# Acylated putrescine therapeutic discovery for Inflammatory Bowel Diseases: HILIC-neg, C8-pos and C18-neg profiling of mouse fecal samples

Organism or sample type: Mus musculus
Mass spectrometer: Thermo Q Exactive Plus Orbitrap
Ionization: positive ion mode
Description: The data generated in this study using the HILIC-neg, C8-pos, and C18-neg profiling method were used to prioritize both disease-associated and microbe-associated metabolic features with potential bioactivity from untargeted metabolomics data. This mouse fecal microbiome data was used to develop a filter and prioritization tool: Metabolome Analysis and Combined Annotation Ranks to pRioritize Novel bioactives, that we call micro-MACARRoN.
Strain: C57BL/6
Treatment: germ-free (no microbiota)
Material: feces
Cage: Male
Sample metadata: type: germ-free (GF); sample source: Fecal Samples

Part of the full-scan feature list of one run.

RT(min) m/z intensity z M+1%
8.75 613.481 3.5e6 1 39
8.75 608.526 1.9e6 1 40
8.81 665.533 1.3e6 1 46
8.83 782.568 2.2e6 1 44
8.83 760.586 2.6e7 1 45
8.83 766.575 2.8e6 1 49
8.83 724.528 2.2e6 1 49
8.83 742.575 2.1e6 1 46
8.86 617.514 2.9e6 1 35
8.86 337.273 1.8e6 1 24
8.86 599.503 1.2e6 1 42
8.86 634.541 7.8e7 1 43
8.86 639.496 5.6e7 1 43
8.86 648.556 9.5e6 1 45
8.86 655.470 4.6e6 1 43
8.86 768.578 2.5e6 1 47
8.91 579.441 3.1e6 1 43
8.91 864.654 1.3e6 1 50
8.91 601.423 1.5e6 1 43
8.94 397.383 2.5e6 1 33
8.94 610.185 2.1e6 1 57
8.97 540.536 1.6e6 1 39
8.97 786.602 2.6e7 1 48
8.97 808.583 2.3e6 1 50
8.97 744.555 1.8e6 - -
9.00 810.601 5.3e6 1 51
9.00 768.554 1.3e6 1 45
9.03 615.496 3.3e7 1 41
9.03 610.541 2.9e7 1 41
9.03 624.556 4.2e6 1 46
9.03 575.503 1.5e6 1 40
9.04 631.470 2.7e6 1 46
9.04 313.274 1.5e6 1 22
9.11 593.457 8.0e6 1 43
9.11 615.440 3.3e6 1 43
9.11 702.544 2.0e6 - -
9.11 744.591 1.4e6 1 47
9.11 746.606 1.2e6 1 45
9.12 553.460 1.9e6 1 41
9.13 548.504 1.3e7 1 40
9.13 562.520 2.5e6 1 41
9.13 818.672 4.4e6 1 49
9.13 840.654 4.2e6 1 52
9.13 812.617 2.4e6 1 46
9.13 762.601 1.3e6 1 50
9.15 650.572 3.9e6 1 45
9.15 657.486 2.2e6 - -
9.16 641.512 2.8e7 1 44
9.16 601.519 1.4e6 - -
9.16 636.557 3.8e7 1 43
9.16 721.507 4.4e6 1 52
9.16 551.503 2.8e6 1 39
9.17 663.454 6.2e7 1 46
9.17 680.480 2.9e7 1 45
9.17 694.496 1.2e7 1 46
9.17 686.439 2.7e6 1 29
9.18 685.436 6.2e6 - -
9.19 586.541 3.8e6 1 38
9.19 844.688 3.7e6 1 50
9.20 591.496 3.9e6 1 37
9.20 866.669 3.3e6 1 58
9.25 693.564 1.8e6 1 40
9.26 788.617 4.1e6 1 50
9.26 824.659 2.2e6 - -
9.26 746.570 1.3e6 1 51
9.27 752.560 1.2e6 1 45
9.33 617.512 1.0e7 1 40
9.33 612.557 9.4e6 1 42
9.33 626.572 1.7e6 1 39
9.35 854.670 3.4e6 1 55
9.35 832.688 2.9e6 1 54
9.36 580.546 1.5e6 1 46
9.46 638.572 1.1e7 1 45
9.46 652.588 1.8e6 1 42
9.46 659.501 1.5e6 1 42
9.46 643.528 1.5e7 1 42
9.51 684.203 1.8e6 1 61
9.54 868.685 5.6e6 1 54
9.54 846.704 3.9e6 1 51
9.56 669.543 1.3e6 1 48
9.58 579.535 4.7e6 1 40
9.58 628.588 1.5e6 1 47
9.60 619.528 1.0e7 - -
9.61 614.573 6.5e6 1 42
9.61 620.531 4.2e6 1 23
9.65 852.691 1.3e6 1 56
9.72 706.633 1.2e6 1 46
9.74 640.588 1.4e6 1 48
9.75 645.543 2.2e6 1 45
9.79 626.591 1.2e6 1 43
9.82 753.583 1.7e6 1 53
9.88 622.614 1.3e6 1 43
9.89 690.638 1.8e6 1 46
9.89 668.656 1.8e6 1 46
9.97 647.460 1.4e7 1 48
9.98 607.566 2.0e6 1 43
9.98 648.563 2.3e6 1 23
10.01 647.559 5.7e6 - -
10.01 642.604 3.5e6 1 44
10.10 758.223 1.2e6 1 72
10.20 837.659 2.4e6 1 58
10.20 832.704 1.3e6 1 57
10.29 650.645 5.2e6 1 47
10.29 672.627 2.4e6 1 44
10.32 653.563 3.5e6 1 49
10.33 648.608 4.7e6 1 51
10.33 917.721 1.3e6 1 58
10.45 893.721 1.6e6 1 61
10.46 659.595 1.7e6 1 47
10.47 562.535 5.6e6 1 47
10.47 814.671 1.6e6 1 60
10.47 545.509 1.5e6 1 45
10.47 583.464 1.4e6 1 43
10.48 819.627 1.8e6 1 60
10.69 678.677 1.2e6 1 48
10.77 817.611 3.4e6 1 58
10.77 812.656 3.1e6 1 60
11.01 841.610 1.7e6 - -
11.02 812.656 2.2e7 1 58
11.02 817.611 1.1e7 1 58
11.02 795.629 4.1e6 1 62
11.02 826.671 4.0e6 1 62
11.04 892.739 2.6e6 1 67
11.04 897.695 1.7e6 1 69
11.20 360.324 3.0e6 - -
11.27 894.755 2.6e7 1 63
11.27 899.710 1.3e7 1 62
11.27 908.770 2.7e6 1 69
11.28 915.684 2.1e6 1 65
11.38 706.650 1.6e6 1 55
11.40 870.755 1.4e7 1 61
11.40 875.710 8.1e6 1 61
11.40 884.770 1.6e6 1 58
11.40 891.684 1.3e6 1 64
11.42 766.650 1.7e6 1 59
11.47 910.785 7.3e6 1 64
11.48 896.770 1.0e8 1 63
11.49 901.725 2.3e7 1 62
11.49 918.702 1.9e6 - -
11.51 917.699 3.0e6 - -
11.54 846.755 2.0e6 1 59
11.55 682.650 3.0e6 1 51
11.56 687.605 1.7e6 1 54
11.59 796.739 1.3e6 1 48
11.61 872.771 9.9e7 1 61
11.61 877.726 2.6e7 1 64
11.61 886.785 7.2e6 1 66
11.61 893.699 3.2e6 1 52
11.62 880.716 3.2e6 1 71
11.62 316.321 1.3e6 - -
11.64 708.666 2.0e6 1 51
11.64 842.702 1.3e6 1 54
11.66 847.658 1.4e6 1 55
11.70 898.786 8.4e7 1 62
11.70 903.741 2.2e7 1 64
11.70 912.801 6.6e6 1 60
11.70 919.715 2.6e6 1 64
11.74 848.771 1.6e7 - -
11.75 849.774 9.1e6 1 30
11.76 862.786 1.5e6 1 60
11.76 853.726 5.5e6 1 60
11.80 671.574 3.0e6 1 45
11.81 666.619 4.7e6 1 49
11.81 369.352 2.9e6 1 35
11.84 874.786 4.4e7 1 62
11.84 879.741 1.6e7 1 60
11.84 888.801 3.8e6 1 64
11.84 895.715 2.1e6 1 62
11.89 692.634 5.3e6 1 54
11.89 697.589 3.3e6 1 51
11.89 395.367 2.1e6 1 30
11.90 824.771 1.8e6 1 59
11.92 921.731 1.7e6 - -
11.92 906.760 8.4e6 1 34
11.92 915.820 2.2e6 1 38
11.93 900.802 4.1e7 1 63
11.93 905.757 1.3e7 - -
11.93 914.817 3.3e6 - -
11.95 409.383 3.8e6 1 32
11.95 706.650 3.7e6 1 54
11.95 711.605 2.2e6 1 50
11.97 851.790 2.4e6 - -
11.99 850.786 3.9e6 - -
11.99 680.634 6.0e6 1 51
11.99 383.367 3.7e6 1 31
11.99 685.590 3.4e6 1 49
11.99 855.742 1.4e6 1 62
12.01 926.818 2.5e6 1 59
12.01 931.773 1.3e6 1 65
12.07 876.802 1.4e7 1 61
12.07 881.757 6.5e6 1 62
12.07 890.818 1.3e6 1 63
12.09 369.352 1.7e6 - -
12.10 668.635 1.2e6 1 53
12.14 725.621 1.7e6 1 55
12.15 423.399 2.3e6 1 31
12.15 720.666 2.4e6 1 55
12.17 907.773 5.8e6 1 62
12.18 694.650 1.7e7 1 51
12.18 902.818 1.6e7 1 62
